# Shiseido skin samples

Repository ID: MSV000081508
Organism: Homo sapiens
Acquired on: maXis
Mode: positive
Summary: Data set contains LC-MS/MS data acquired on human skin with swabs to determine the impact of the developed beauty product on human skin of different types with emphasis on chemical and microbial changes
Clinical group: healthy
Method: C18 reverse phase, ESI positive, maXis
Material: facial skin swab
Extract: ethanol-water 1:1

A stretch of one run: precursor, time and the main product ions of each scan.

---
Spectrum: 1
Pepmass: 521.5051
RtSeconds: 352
mz_values: [507.504, 498.488, 519.334, 117.097, 508.000, 510.004, 519.980, 480.485, 247.939, 158.097, 205.147, 147.101, 145.117, 294.827, 434.240, 471.157, 336.138, 191.132, 442.471, 466.841, 422.855, 457.820]
intensity_values: [1.00, 0.70, 0.68, 0.52, 0.47, 0.35, 0.35, 0.33, 0.31, 0.30, 0.29, 0.28, 0.27, 0.27, 0.26, 0.26, 0.24, 0.23, 0.22, 0.22, 0.21, 0.21]

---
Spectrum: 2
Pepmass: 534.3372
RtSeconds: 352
mz_values: [534.341, 532.359, 495.269, 103.076, 445.405, 320.871, 531.839, 471.296, 531.324, 466.499, 508.018, 473.321, 195.096, 179.005, 291.191, 519.492, 349.887, 524.284, 476.297, 342.922, 419.269, 340.655]
intensity_values: [1.00, 0.23, 0.20, 0.18, 0.17, 0.16, 0.16, 0.16, 0.16, 0.16, 0.15, 0.14, 0.14, 0.14, 0.14, 0.14, 0.13, 0.13, 0.13, 0.12, 0.12, 0.12]

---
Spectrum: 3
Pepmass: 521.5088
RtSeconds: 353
mz_values: [507.502, 498.493, 507.999, 519.335, 508.500, 408.199, 484.567, 161.122, 175.134, 194.167, 503.324, 498.998, 143.106, 197.131, 308.905, 479.243, 226.029, 330.959, 511.531, 165.122, 388.343, 503.922]
intensity_values: [1.00, 0.37, 0.24, 0.23, 0.19, 0.15, 0.14, 0.14, 0.14, 0.13, 0.13, 0.13, 0.13, 0.12, 0.12, 0.11, 0.11, 0.11, 0.11, 0.11, 0.11, 0.11]

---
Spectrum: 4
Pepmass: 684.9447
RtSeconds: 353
mz_values: [161.117, 117.092, 682.384, 103.078, 227.129, 395.255, 549.195, 372.690, 443.232, 481.293, 209.145, 111.069, 147.099, 233.135, 281.219, 279.183, 211.116, 320.037, 509.205, 195.128, 527.212, 681.391]
intensity_values: [1.00, 0.93, 0.88, 0.84, 0.69, 0.65, 0.61, 0.58, 0.58, 0.52, 0.50, 0.50, 0.50, 0.49, 0.47, 0.45, 0.45, 0.44, 0.43, 0.43, 0.42, 0.42]

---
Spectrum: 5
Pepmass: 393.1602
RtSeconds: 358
mz_values: [297.241, 331.215, 377.197, 225.153, 149.026, 261.169, 393.163, 287.193, 313.207, 350.234, 269.178, 349.228, 279.177, 329.206, 275.243, 249.075, 375.828, 314.837, 270.183, 355.216, 194.052, 325.143]
intensity_values: [1.00, 0.39, 0.29, 0.28, 0.28, 0.28, 0.25, 0.24, 0.15, 0.15, 0.15, 0.15, 0.15, 0.14, 0.14, 0.13, 0.13, 0.13, 0.13, 0.12, 0.12, 0.12]

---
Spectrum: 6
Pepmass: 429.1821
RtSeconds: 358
mz_values: [411.170, 412.174, 331.214, 429.180, 393.157, 287.188, 243.164, 225.155, 269.183, 262.175, 348.189, 347.189, 313.206, 393.193, 394.173, 349.228, 395.163, 270.182, 298.270, 223.145, 271.146, 332.217]
intensity_values: [1.00, 0.24, 0.23, 0.19, 0.17, 0.17, 0.09, 0.08, 0.08, 0.07, 0.07, 0.07, 0.06, 0.06, 0.06, 0.05, 0.05, 0.05, 0.04, 0.04, 0.04, 0.04]

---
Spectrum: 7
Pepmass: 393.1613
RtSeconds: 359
mz_values: [287.188, 297.238, 243.164, 241.153, 313.202, 331.215, 298.243, 222.932, 349.224, 377.190, 282.124, 350.236, 313.235, 223.138, 149.026, 305.203, 377.360, 258.164, 391.250, 302.898, 364.221, 261.171]
intensity_values: [1.00, 0.72, 0.69, 0.48, 0.44, 0.39, 0.36, 0.35, 0.34, 0.29, 0.29, 0.28, 0.27, 0.25, 0.24, 0.23, 0.22, 0.22, 0.22, 0.21, 0.20, 0.20]

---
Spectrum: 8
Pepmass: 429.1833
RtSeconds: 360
mz_values: [411.173, 429.186, 393.158, 287.189, 331.221, 243.162, 332.219, 241.148, 298.273, 412.171, 313.208, 269.182, 426.377, 393.198, 349.225, 76.036, 270.178, 418.239, 150.094, 259.158, 261.315, 324.318]
intensity_values: [1.00, 0.19, 0.19, 0.16, 0.11, 0.11, 0.11, 0.11, 0.11, 0.10, 0.09, 0.08, 0.08, 0.07, 0.07, 0.06, 0.06, 0.06, 0.05, 0.05, 0.05, 0.05]

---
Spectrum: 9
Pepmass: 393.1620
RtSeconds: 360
mz_values: [297.240, 393.163, 261.165, 352.174, 288.190, 298.243, 387.196, 331.201, 377.192, 243.263, 313.219, 114.090, 211.896, 145.049, 328.264, 91.053, 210.889, 211.154, 225.129, 301.044, 145.098, 259.168]
intensity_values: [1.00, 0.32, 0.27, 0.21, 0.20, 0.18, 0.17, 0.16, 0.15, 0.15, 0.15, 0.15, 0.14, 0.14, 0.14, 0.14, 0.14, 0.14, 0.13, 0.13, 0.12, 0.12]

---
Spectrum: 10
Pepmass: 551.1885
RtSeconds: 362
mz_values: [193.087, 149.058, 433.196, 549.295, 191.096, 549.345, 353.367, 527.030, 103.076, 367.889, 365.161, 157.126, 412.180, 367.144, 432.234, 147.096, 253.212, 548.326, 282.907, 335.307, 312.091, 386.242]
intensity_values: [1.00, 0.96, 0.39, 0.39, 0.37, 0.37, 0.36, 0.35, 0.33, 0.33, 0.32, 0.30, 0.29, 0.28, 0.28, 0.27, 0.26, 0.25, 0.25, 0.25, 0.25, 0.25]

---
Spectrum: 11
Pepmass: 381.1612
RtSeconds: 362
mz_values: [381.163, 301.210, 319.223, 279.181, 241.145, 225.164, 261.175, 372.831, 379.243, 265.170, 281.171, 302.256, 207.158, 191.067, 370.867, 131.006, 365.155, 317.200, 257.166, 337.221, 277.163, 248.916]
intensity_values: [1.00, 0.41, 0.27, 0.25, 0.25, 0.19, 0.18, 0.18, 0.15, 0.15, 0.15, 0.14, 0.14, 0.13, 0.13, 0.13, 0.13, 0.12, 0.12, 0.12, 0.12, 0.11]

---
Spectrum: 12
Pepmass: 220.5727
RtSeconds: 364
mz_values: [105.034, 215.021, 197.015, 209.065, 161.095, 160.988, 112.997, 179.005, 191.053, 106.034, 149.130, 217.083, 163.091, 203.101]
intensity_values: [1.00, 0.91, 0.29, 0.28, 0.19, 0.14, 0.07, 0.07, 0.06, 0.06, 0.06, 0.05, 0.03, 0.03]

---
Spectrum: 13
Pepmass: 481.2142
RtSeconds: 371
mz_values: [481.215, 419.267, 401.255, 261.169, 243.162, 331.219, 375.241, 313.203, 332.222, 287.191, 279.182, 479.289, 225.153, 223.139, 277.166, 420.276, 376.246, 300.095, 293.035, 259.157, 135.085, 262.185]
intensity_values: [1.00, 0.23, 0.19, 0.13, 0.11, 0.11, 0.10, 0.08, 0.07, 0.06, 0.06, 0.06, 0.05, 0.05, 0.04, 0.04, 0.04, 0.04, 0.04, 0.04, 0.04, 0.03]

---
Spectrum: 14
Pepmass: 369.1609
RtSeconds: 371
mz_values: [369.163, 190.953, 172.940, 136.925, 154.930, 208.967, 344.876, 226.143, 352.247, 325.237, 192.951, 123.081, 210.887, 351.769, 367.293, 256.084, 367.175, 127.145, 358.370, 174.993, 167.103, 292.916]
intensity_values: [1.00, 0.44, 0.20, 0.16, 0.10, 0.10, 0.07, 0.07, 0.07, 0.06, 0.06, 0.06, 0.05, 0.05, 0.05, 0.05, 0.04, 0.04, 0.04, 0.04, 0.04, 0.03]

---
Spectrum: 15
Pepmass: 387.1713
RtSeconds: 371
mz_values: [369.162, 387.172, 190.954, 154.931, 385.296, 351.150, 208.959, 136.922, 192.944, 370.165, 85.099, 269.180, 384.331, 347.284, 334.133, 371.165, 383.298, 313.324, 357.163, 125.099, 265.134, 328.233]
intensity_values: [1.00, 0.42, 0.22, 0.15, 0.09, 0.09, 0.09, 0.07, 0.06, 0.05, 0.05, 0.05, 0.05, 0.04, 0.04, 0.04, 0.04, 0.04, 0.04, 0.04, 0.04, 0.04]

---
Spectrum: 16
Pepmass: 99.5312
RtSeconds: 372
mz_values: [88.023, 91.026, 97.026, 80.992, 80.068]
intensity_values: [1.00, 0.47, 0.33, 0.23, 0.07]

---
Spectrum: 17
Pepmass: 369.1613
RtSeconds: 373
mz_values: [369.159, 288.118, 190.958, 172.942, 294.210, 135.079, 351.280, 136.922, 163.113, 284.888, 353.268, 208.965, 255.223, 367.272, 245.074, 247.021, 201.034, 261.180, 367.182, 159.114, 198.071, 349.162]
intensity_values: [1.00, 0.18, 0.15, 0.13, 0.12, 0.12, 0.12, 0.11, 0.10, 0.10, 0.10, 0.10, 0.09, 0.09, 0.08, 0.08, 0.08, 0.07, 0.07, 0.06, 0.06, 0.06]

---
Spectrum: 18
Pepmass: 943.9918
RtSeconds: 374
mz_values: [943.986, 525.239, 531.254, 941.548, 427.193, 405.104, 373.174, 669.750, 942.120, 372.149, 569.097, 601.746, 463.280, 941.605, 527.244, 533.274, 419.264, 307.181, 511.682, 829.516, 413.315, 585.322]
intensity_values: [1.00, 0.23, 0.16, 0.09, 0.09, 0.09, 0.08, 0.07, 0.07, 0.07, 0.07, 0.07, 0.07, 0.07, 0.06, 0.06, 0.06, 0.06, 0.06, 0.06, 0.06, 0.06]

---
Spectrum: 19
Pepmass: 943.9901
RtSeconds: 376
mz_values: [943.987, 525.232, 531.255, 199.088, 653.325, 539.136, 311.167, 448.221, 667.375, 812.943, 894.414, 381.810, 526.256, 569.262, 883.479, 511.359, 795.910, 429.026, 787.690, 477.079, 508.003, 509.275]
intensity_values: [1.00, 0.11, 0.09, 0.08, 0.07, 0.06, 0.06, 0.06, 0.06, 0.06, 0.06, 0.05, 0.05, 0.05, 0.05, 0.05, 0.05, 0.05, 0.05, 0.05, 0.05, 0.05]

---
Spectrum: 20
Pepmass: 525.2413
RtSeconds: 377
mz_values: [525.240, 445.284, 287.189, 401.265, 261.177, 225.151, 243.164, 331.219, 207.056, 419.264, 189.046, 357.230, 375.247, 446.293, 244.168, 313.203, 312.978, 290.065, 518.343, 269.176, 279.191, 405.190]
intensity_values: [1.00, 0.37, 0.11, 0.11, 0.10, 0.07, 0.07, 0.07, 0.07, 0.06, 0.06, 0.06, 0.05, 0.04, 0.04, 0.03, 0.03, 0.03, 0.03, 0.03, 0.03, 0.03]

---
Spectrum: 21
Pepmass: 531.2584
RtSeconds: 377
mz_values: [531.258, 451.363, 177.115, 133.085, 452.372, 529.343, 507.499, 513.373, 343.242, 331.227, 351.862, 254.224, 99.116, 301.266, 390.172, 341.226, 129.055, 258.261, 404.484, 510.998, 167.939, 411.330]
intensity_values: [1.00, 0.22, 0.09, 0.07, 0.06, 0.05, 0.04, 0.03, 0.03, 0.03, 0.03, 0.03, 0.03, 0.03, 0.03, 0.03, 0.03, 0.03, 0.03, 0.03, 0.03, 0.03]

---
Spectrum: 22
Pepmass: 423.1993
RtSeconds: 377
mz_values: [423.199, 407.174, 364.715, 91.056, 198.990, 180.984, 371.245, 275.094, 216.927, 381.254, 412.697, 81.031, 332.862, 245.036, 227.110, 421.310, 199.991, 134.083, 354.025, 375.247, 143.074, 421.231]
intensity_values: [1.00, 0.23, 0.20, 0.19, 0.19, 0.17, 0.14, 0.13, 0.13, 0.13, 0.13, 0.12, 0.12, 0.12, 0.11, 0.11, 0.11, 0.10, 0.10, 0.10, 0.10, 0.09]

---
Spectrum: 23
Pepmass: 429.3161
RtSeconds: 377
mz_values: [429.316, 309.285, 332.200, 426.696, 324.331, 141.091, 392.699, 257.125, 391.325, 217.071, 427.319, 221.199, 386.028, 309.319, 263.074, 427.298, 400.847, 427.239, 193.122, 386.172, 410.060, 410.378]
intensity_values: [1.00, 0.23, 0.09, 0.09, 0.08, 0.07, 0.07, 0.07, 0.07, 0.06, 0.06, 0.06, 0.06, 0.06, 0.06, 0.06, 0.05, 0.05, 0.05, 0.05, 0.05, 0.05]

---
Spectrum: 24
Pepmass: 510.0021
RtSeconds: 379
mz_values: [227.202, 429.315, 507.495, 507.809, 498.487, 507.293, 507.333, 252.100, 118.087, 267.169, 431.327, 339.936, 443.488, 234.092, 411.946, 349.263, 420.226, 436.231, 508.326, 242.219, 301.292, 345.192]
intensity_values: [1.00, 0.83, 0.83, 0.80, 0.70, 0.66, 0.47, 0.44, 0.39, 0.38, 0.36, 0.36, 0.34, 0.32, 0.32, 0.30, 0.30, 0.29, 0.29, 0.28, 0.28, 0.28]

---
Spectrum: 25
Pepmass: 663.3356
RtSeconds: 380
mz_values: [663.337, 543.388, 544.387, 661.393, 245.139, 363.245, 239.085, 563.396, 287.145, 313.271, 545.393, 583.375, 177.115, 319.219, 229.146, 237.070, 223.153, 291.230, 239.238, 536.265, 276.212, 388.678]
intensity_values: [1.00, 0.15, 0.05, 0.03, 0.02, 0.02, 0.01, 0.01, 0.01, 0.01, 0.01, 0.01, 0.01, 0.01, 0.01, 0.01, 0.01, 0.01, 0.01, 0.01, 0.01, 0.01]

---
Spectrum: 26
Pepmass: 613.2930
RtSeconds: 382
mz_values: [613.294, 533.339, 277.097, 233.068, 489.315, 303.109, 401.254, 534.341, 251.084, 313.209, 287.203, 169.051, 357.236, 207.061, 288.201, 331.213, 372.837, 253.103, 467.749, 595.585, 256.096, 375.250]
intensity_values: [1.00, 0.21, 0.13, 0.11, 0.07, 0.04, 0.04, 0.04, 0.04, 0.04, 0.03, 0.03, 0.03, 0.03, 0.03, 0.03, 0.02, 0.02, 0.02, 0.02, 0.02, 0.02]

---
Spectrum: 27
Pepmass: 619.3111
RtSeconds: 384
mz_values: [619.307, 540.431, 540.007, 499.356, 393.974, 617.403, 300.187, 539.410, 194.035, 257.074, 554.777, 608.782, 304.339, 137.101, 415.193, 279.232, 435.344, 451.173, 133.091, 345.975, 229.092, 366.123]
intensity_values: [1.00, 0.26, 0.17, 0.15, 0.13, 0.13, 0.11, 0.10, 0.09, 0.09, 0.08, 0.08, 0.08, 0.08, 0.08, 0.08, 0.07, 0.07, 0.07, 0.07, 0.07, 0.07]

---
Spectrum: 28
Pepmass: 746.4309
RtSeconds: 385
mz_values: [649.448, 650.452, 651.458, 189.043, 277.096, 233.068, 665.416]
intensity_values: [1.00, 0.31, 0.07, 0.05, 0.04, 0.04, 0.03]

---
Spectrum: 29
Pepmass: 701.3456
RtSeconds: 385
mz_values: [605.423, 701.348, 606.422, 233.070, 577.365, 607.423, 621.384, 622.399, 331.213, 260.102, 587.392, 533.327]
intensity_values: [1.00, 0.56, 0.23, 0.14, 0.07, 0.07, 0.04, 0.04, 0.04, 0.03, 0.03, 0.03]

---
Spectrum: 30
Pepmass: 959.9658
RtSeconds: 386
mz_values: [959.965, 405.419, 275.199, 639.264, 941.222, 445.264, 224.128, 186.102, 756.347, 495.336, 956.583, 341.284, 957.590, 955.596, 630.716, 365.234, 313.152, 569.158, 730.660, 878.005, 958.023, 886.535]
intensity_values: [1.00, 0.85, 0.49, 0.46, 0.45, 0.42, 0.41, 0.39, 0.38, 0.37, 0.36, 0.36, 0.33, 0.33, 0.31, 0.31, 0.30, 0.29, 0.29, 0.29, 0.29, 0.27]
